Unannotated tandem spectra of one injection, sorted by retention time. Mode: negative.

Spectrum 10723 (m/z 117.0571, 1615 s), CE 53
medium (5-25%) at m/z 50.9301	51.0487	53.9930.
large (above 25% of base peak) at m/z 71.0396	99.9269.

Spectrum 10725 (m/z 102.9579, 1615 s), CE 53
large (above 25% of base peak) at m/z 57.7680	59.0137	65.1244	68.5722	74.2181	77.4412	91.9743.

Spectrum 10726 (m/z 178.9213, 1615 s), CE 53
large (above 25% of base peak) at m/z 53.3143	57.9755	62.4736	63.8150	65.6469	77.1480	96.1467	109.3991	111.1723.

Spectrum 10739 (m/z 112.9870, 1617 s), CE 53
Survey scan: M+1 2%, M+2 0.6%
medium (5-25%) at m/z 57.7587	93.7924.
large (above 25% of base peak) at m/z 68.9958.

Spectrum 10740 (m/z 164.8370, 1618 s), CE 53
medium (5-25%) at m/z 74.7307	86.0060	86.8505	90.3537	152.0721.
large (above 25% of base peak) at m/z 164.8369.

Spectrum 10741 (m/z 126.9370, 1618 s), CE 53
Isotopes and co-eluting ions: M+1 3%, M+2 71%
large (above 25% of base peak) at m/z 55.4860	66.4953	96.9402.

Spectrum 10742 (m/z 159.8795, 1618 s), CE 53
large (above 25% of base peak) at m/z 91.9777	131.0409	141.8693	159.8803.

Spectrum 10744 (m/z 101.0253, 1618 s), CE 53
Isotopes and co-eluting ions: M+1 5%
large (above 25% of base peak) at m/z 55.2592	59.1477	64.2236	80.3634.

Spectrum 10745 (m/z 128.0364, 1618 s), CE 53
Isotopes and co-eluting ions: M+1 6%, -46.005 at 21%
large (above 25% of base peak) at m/z 56.2028	59.9008	68.5850	83.3487	83.5536	91.9740	100.3578	128.0365.

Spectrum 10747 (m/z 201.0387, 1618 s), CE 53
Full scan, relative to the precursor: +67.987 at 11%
large (above 25% of base peak) at m/z 53.2804	60.8312	83.7045	89.0250	103.0244	105.9141	115.5441	129.7837	152.3298	187.5840.

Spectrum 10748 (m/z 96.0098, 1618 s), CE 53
large (above 25% of base peak) at m/z 58.3254	68.0141	80.9853	86.6690	96.0098.

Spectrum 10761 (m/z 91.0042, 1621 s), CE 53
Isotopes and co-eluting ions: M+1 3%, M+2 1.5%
large (above 25% of base peak) at m/z 55.0580	57.3723	77.2754	80.6243.

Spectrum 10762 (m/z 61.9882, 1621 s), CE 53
large (above 25% of base peak) at m/z 61.9883.

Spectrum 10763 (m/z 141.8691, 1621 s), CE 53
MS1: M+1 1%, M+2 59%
large (above 25% of base peak) at m/z 60.6108	66.6356.

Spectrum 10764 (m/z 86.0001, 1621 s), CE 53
large (above 25% of base peak) at m/z 50.0371	50.2038	50.8130	54.8755	62.5243	70.3602	71.7644	73.0098	81.3063	86.0002.

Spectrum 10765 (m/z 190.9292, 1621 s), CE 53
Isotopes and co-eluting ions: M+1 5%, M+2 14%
large (above 25% of base peak) at m/z 51.4987	84.8225	87.9259	102.9499	185.4555	185.4719.

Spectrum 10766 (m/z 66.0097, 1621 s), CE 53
medium (5-25%) at m/z 52.8363	54.9547	62.2530.
large (above 25% of base peak) at m/z 66.0097.

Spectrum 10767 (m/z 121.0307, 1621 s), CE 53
large (above 25% of base peak) at m/z 54.2470	69.1397	80.2189	101.3268	121.0310.

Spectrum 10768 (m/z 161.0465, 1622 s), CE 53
large (above 25% of base peak) at m/z 96.9330	103.1074.

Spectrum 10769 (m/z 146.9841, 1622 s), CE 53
small (below 5%) at m/z 90.0069	131.8581.
medium (5-25%) at m/z 89.0249.
large (above 25% of base peak) at m/z 61.9883.

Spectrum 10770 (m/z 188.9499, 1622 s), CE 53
large (above 25% of base peak) at m/z 50.9048	61.9883	80.0221	91.0368	105.9114	144.9602	185.0509.

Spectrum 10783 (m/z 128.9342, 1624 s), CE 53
large (above 25% of base peak) at m/z 52.5368	57.1319	73.8633	90.5835	93.5882.

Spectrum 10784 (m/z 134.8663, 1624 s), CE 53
medium (5-25%) at m/z 65.3853	73.5524	92.9659	104.5801	121.1567.
large (above 25% of base peak) at m/z 134.8664.

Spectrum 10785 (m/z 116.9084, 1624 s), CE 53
medium (5-25%) at m/z 50.3038	55.4546.
large (above 25% of base peak) at m/z 85.8410	91.9738	99.9270	100.7117.

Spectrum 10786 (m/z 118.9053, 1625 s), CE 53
large (above 25% of base peak) at m/z 51.3519	52.8707	56.8981	58.6717	71.6867	74.8920	87.7199.

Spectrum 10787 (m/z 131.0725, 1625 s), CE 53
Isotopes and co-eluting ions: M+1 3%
large (above 25% of base peak) at m/z 51.3884	62.3835	71.3711	78.3224	91.9759	92.2550	114.6130	131.0728.

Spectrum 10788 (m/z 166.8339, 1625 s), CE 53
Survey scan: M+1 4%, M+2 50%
large (above 25% of base peak) at m/z 54.0176	55.9065	91.9736	166.8339.

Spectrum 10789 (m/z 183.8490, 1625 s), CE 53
large (above 25% of base peak) at m/z 57.9754	60.2967	61.2197	118.5142	122.6977.

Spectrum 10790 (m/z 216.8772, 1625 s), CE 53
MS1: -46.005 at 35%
large (above 25% of base peak) at m/z 58.7037	62.4835	72.1866	78.0209	87.1258	93.2816	96.1861	124.8925	191.1304	200.5769.

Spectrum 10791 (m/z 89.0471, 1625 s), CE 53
large (above 25% of base peak) at m/z 71.0139	87.0091.

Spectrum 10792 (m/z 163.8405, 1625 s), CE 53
large (above 25% of base peak) at m/z 66.0097	91.9753	112.1436	162.1807.

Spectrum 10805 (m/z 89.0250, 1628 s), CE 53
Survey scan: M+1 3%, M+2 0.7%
small (below 5%) at m/z 71.0138	87.0094.
large (above 25% of base peak) at m/z 89.0250.

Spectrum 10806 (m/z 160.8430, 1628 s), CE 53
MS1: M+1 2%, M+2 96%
small (below 5%) at m/z 53.9846	54.1261	68.8374	95.6709	101.7822	117.1718	124.5521	126.5535.
large (above 25% of base peak) at m/z 160.8431.

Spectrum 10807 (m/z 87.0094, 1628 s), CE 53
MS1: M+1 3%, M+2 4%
large (above 25% of base peak) at m/z 52.0896	53.1051	61.4311	67.6061	70.8665	87.0090.

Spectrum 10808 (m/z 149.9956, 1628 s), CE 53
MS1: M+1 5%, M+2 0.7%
large (above 25% of base peak) at m/z 51.6986	63.4390	88.1654	102.2475	106.0061	147.6312	149.9952.

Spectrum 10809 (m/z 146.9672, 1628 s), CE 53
small (below 5%) at m/z 83.1011.
medium (5-25%) at m/z 89.0250	102.9503.
large (above 25% of base peak) at m/z 61.9883.

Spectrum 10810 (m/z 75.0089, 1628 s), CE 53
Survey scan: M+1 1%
large (above 25% of base peak) at m/z 75.0089.

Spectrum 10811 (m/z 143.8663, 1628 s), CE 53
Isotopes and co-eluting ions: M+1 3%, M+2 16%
large (above 25% of base peak) at m/z 71.0562	77.7074	107.2346	121.0700	135.7370	136.5130.

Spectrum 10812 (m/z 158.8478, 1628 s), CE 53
large (above 25% of base peak) at m/z 51.4545	61.9995	71.1030	104.6899	158.8482.

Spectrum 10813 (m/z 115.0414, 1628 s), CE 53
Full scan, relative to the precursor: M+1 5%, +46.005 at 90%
large (above 25% of base peak) at m/z 51.5289	76.0739	92.0318	94.9703	106.2965.

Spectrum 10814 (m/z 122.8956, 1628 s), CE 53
large (above 25% of base peak) at m/z 54.6602	54.7566	64.3489	106.5633.

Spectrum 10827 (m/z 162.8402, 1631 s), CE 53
small (below 5%) at m/z 50.5271	57.6010	57.6280	58.1872	78.2130	84.9149	88.1971	116.2811	120.1936.
large (above 25% of base peak) at m/z 162.8403.

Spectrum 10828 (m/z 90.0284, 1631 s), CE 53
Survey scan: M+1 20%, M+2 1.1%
medium (5-25%) at m/z 66.9368	71.6256.
large (above 25% of base peak) at m/z 90.0284.

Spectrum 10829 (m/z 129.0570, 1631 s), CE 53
large (above 25% of base peak) at m/z 63.7658	70.0875	84.9437	129.0572.

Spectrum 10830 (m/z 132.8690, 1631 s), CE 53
medium (5-25%) at m/z 56.4001	65.2142	91.9742.
large (above 25% of base peak) at m/z 132.8693.

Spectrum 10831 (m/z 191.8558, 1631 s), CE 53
large (above 25% of base peak) at m/z 52.6727	61.9883	63.3672	120.3823	145.8634	154.4544.

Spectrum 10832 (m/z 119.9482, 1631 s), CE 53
medium (5-25%) at m/z 52.5979	56.0555	78.6741.
large (above 25% of base peak) at m/z 61.9884.

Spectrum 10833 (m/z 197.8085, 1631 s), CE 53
large (above 25% of base peak) at m/z 67.6821	74.9412	83.2610	112.6772	162.8401.

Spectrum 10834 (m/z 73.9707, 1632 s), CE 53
large (above 25% of base peak) at m/z 58.3773	61.5513	67.2261.

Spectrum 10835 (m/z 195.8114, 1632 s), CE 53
large (above 25% of base peak) at m/z 60.5340	63.6865	79.9897	89.4513	126.2929	160.8432	191.8167.

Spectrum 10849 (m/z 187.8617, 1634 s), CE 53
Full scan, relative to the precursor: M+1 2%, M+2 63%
medium (5-25%) at m/z 62.0935.
large (above 25% of base peak) at m/z 61.9883	141.8693	159.8797.

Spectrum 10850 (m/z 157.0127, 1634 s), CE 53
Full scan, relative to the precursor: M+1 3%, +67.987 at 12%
medium (5-25%) at m/z 53.2467	71.1066	72.5174	76.1681	77.9426.
large (above 25% of base peak) at m/z 89.0251	91.7399.

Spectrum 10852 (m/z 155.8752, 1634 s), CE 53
medium (5-25%) at m/z 51.5367	53.1417	64.5775	91.9756	141.9515.
large (above 25% of base peak) at m/z 57.9755.

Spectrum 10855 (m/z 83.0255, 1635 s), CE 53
large (above 25% of base peak) at m/z 51.3074	63.8261	66.6857	69.4381	79.1703	83.0257.

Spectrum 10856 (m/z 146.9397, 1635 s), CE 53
small (below 5%) at m/z 50.9836	76.0518	106.0541.
medium (5-25%) at m/z 89.0251.
large (above 25% of base peak) at m/z 61.9883.

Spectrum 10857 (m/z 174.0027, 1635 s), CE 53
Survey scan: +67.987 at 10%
medium (5-25%) at m/z 56.3230	57.4623	62.6113	168.4516.
large (above 25% of base peak) at m/z 61.9883.

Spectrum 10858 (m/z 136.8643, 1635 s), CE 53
large (above 25% of base peak) at m/z 52.6538	56.1321	61.1455	62.3174	65.3596	85.0377	93.0355	93.3783	96.7848	136.8644.

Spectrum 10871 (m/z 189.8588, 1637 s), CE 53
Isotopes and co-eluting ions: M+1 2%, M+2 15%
medium (5-25%) at m/z 60.9161	66.9899	155.9265	158.1781	189.8583.
large (above 25% of base peak) at m/z 61.9882	143.8664	161.8768.

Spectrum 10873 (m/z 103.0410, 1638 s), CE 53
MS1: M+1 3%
large (above 25% of base peak) at m/z 57.0345	58.0842	58.9509	59.0137	73.0297	103.0411.

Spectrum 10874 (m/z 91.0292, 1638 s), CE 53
large (above 25% of base peak) at m/z 71.5244	75.6838	79.9558	80.5053	82.9267	86.1492	91.0296.

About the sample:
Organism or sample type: Rattus norvegicus
MS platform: Thermo Q Exactive Orbitrap
Preparation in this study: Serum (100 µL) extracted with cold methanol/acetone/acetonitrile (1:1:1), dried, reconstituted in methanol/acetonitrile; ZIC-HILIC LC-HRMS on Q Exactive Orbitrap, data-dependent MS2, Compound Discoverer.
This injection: material: serum; time: 3 weeks treatment; health: control (group housed); treatment: vehicle (saline); chromatography: HILIC; SeQuant ZIC-HILIC (150 x 2.1mm,5um)
Project: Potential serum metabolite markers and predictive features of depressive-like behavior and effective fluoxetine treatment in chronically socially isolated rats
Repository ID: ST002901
